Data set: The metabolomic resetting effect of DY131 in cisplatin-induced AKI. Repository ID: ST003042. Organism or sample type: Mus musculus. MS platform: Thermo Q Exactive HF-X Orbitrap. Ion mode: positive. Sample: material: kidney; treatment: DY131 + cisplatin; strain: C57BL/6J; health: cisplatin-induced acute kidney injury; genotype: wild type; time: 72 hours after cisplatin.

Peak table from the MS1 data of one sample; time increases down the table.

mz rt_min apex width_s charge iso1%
178.1 9.18 1.4e4 34 - -
290.2 9.18 1.2e4 12 - -
220.1 9.18 9.9e3 10 - -
81.1 9.18 9.7e3 24 - -
179.6 9.20 2.8e4 6 - -
215.1 9.20 1.1e4 10 - -
217.1 9.22 2.4e4 79 - -
104.1 9.23 2.7e5 15 - -
199.1 9.23 1.4e5 7 - -
199.6 9.23 3.0e4 6 - -
267.1 9.23 1.2e4 59 - -
270.2 9.23 9.1e3 7 - -
299.2 9.23 8.8e3 8 - -
610.2 9.25 8.6e3 4 - -
381.2 9.25 8.0e3 20 - -
241.1 9.26 4.5e4 5 - -
228.2 9.26 4.5e4 108 - -
243.2 9.26 3.9e4 6 - -
298.2 9.26 2.1e4 15 - -
195.1 9.26 2.0e4 5 - -
213.1 9.26 2.0e4 109 - -
210.2 9.26 1.8e4 7 - -
340.0 9.26 1.4e4 25 - -
433.3 9.26 1.1e4 23 - -
324.1 9.28 1.1e4 8 - -
235.1 9.28 9.7e3 33 - -
236.1 9.30 7.5e4 65 - -
177.1 9.30 2.7e4 8 - -
185.6 9.30 2.2e4 7 - -
307.2 9.30 1.1e4 18 - -
302.1 9.30 7.8e3 9 - -
305.1 9.30 6.8e3 10 - -
151.6 9.31 2.8e5 7 - -
83.1 9.31 2.5e5 80 - -
399.1 9.31 1.0e4 20 - -
251.2 9.33 3.0e4 9 - -
408.2 9.33 2.4e4 64 - -
209.2 9.34 7.3e4 15 - -
159.1 9.34 4.5e4 88 - -
210.2 9.34 2.0e4 6 - -
402.1 9.34 8.4e3 11 - -
213.6 9.36 2.1e4 5 - -
279.1 9.36 1.4e4 15 - -
432.2 9.36 1.1e4 17 - -
253.2 9.36 9.4e3 5 - -
195.1 9.38 2.4e4 8 - -
173.1 9.38 1.5e4 32 - -
282.2 9.38 8.1e3 19 - -
212.2 9.39 5.9e4 13 - -
279.7 9.39 4.2e4 6 - -
243.1 9.39 2.4e4 7 - -
214.1 9.39 9.4e3 14 - -
297.2 9.39 7.7e3 7 - -
225.2 9.41 9.7e4 19 - -
278.1 9.41 1.9e4 123 - -
103.1 9.41 1.7e4 12 - -
192.1 9.41 7.2e3 22 - -
290.1 9.42 1.0e4 18 - -
435.2 9.42 6.8e3 5 - -
308.2 9.44 3.4e4 55 - -
315.1 9.44 8.7e3 10 - -
177.1 9.46 2.5e4 13 - -
300.9 9.46 2.1e4 38 - -
72.1 9.46 1.3e4 9 - -
338.1 9.46 1.1e4 31 - -
252.2 9.47 4.1e4 70 - -
257.1 9.47 2.9e4 50 - -
211.1 9.47 2.3e4 85 - -
201.1 9.47 1.2e4 41 - -
276.2 9.47 9.6e3 29 - -
215.1 9.47 9.2e3 11 - -
276.0 9.47 8.5e3 24 - -
325.2 9.49 3.1e4 6 - -
243.1 9.49 2.4e4 8 - -
266.1 9.49 2.1e4 99 - -
294.2 9.49 1.6e4 15 - -
329.2 9.49 1.5e4 62 - -
286.1 9.49 8.8e3 8 - -
248.1 9.49 6.4e3 8 - -
209.2 9.50 8.0e4 10 - -
74.1 9.50 4.5e4 13 - -
256.3 9.50 2.8e4 28 - -
195.1 9.50 2.8e4 10 - -
220.1 9.50 7.8e3 14 - -
237.2 9.52 7.2e4 12 - -
253.2 9.52 1.4e4 49 - -
281.1 9.52 1.3e4 64 - -
537.2 9.52 6.9e3 29 - -
239.1 9.55 6.2e4 107 - -
324.1 9.55 1.1e4 17 - -
277.1 9.55 6.2e3 29 - -
75.1 9.55 5.5e3 16 - -
206.7 9.57 8.7e4 11 - -
199.2 9.57 3.6e4 81 - -
433.3 9.57 1.0e4 12 - -
72.1 9.60 1.4e4 23 - -
381.0 9.60 8.3e3 6 - -
256.3 9.62 3.4e4 12 - -
412.2 9.62 1.6e4 8 - -
229.2 9.62 1.0e4 46 - -
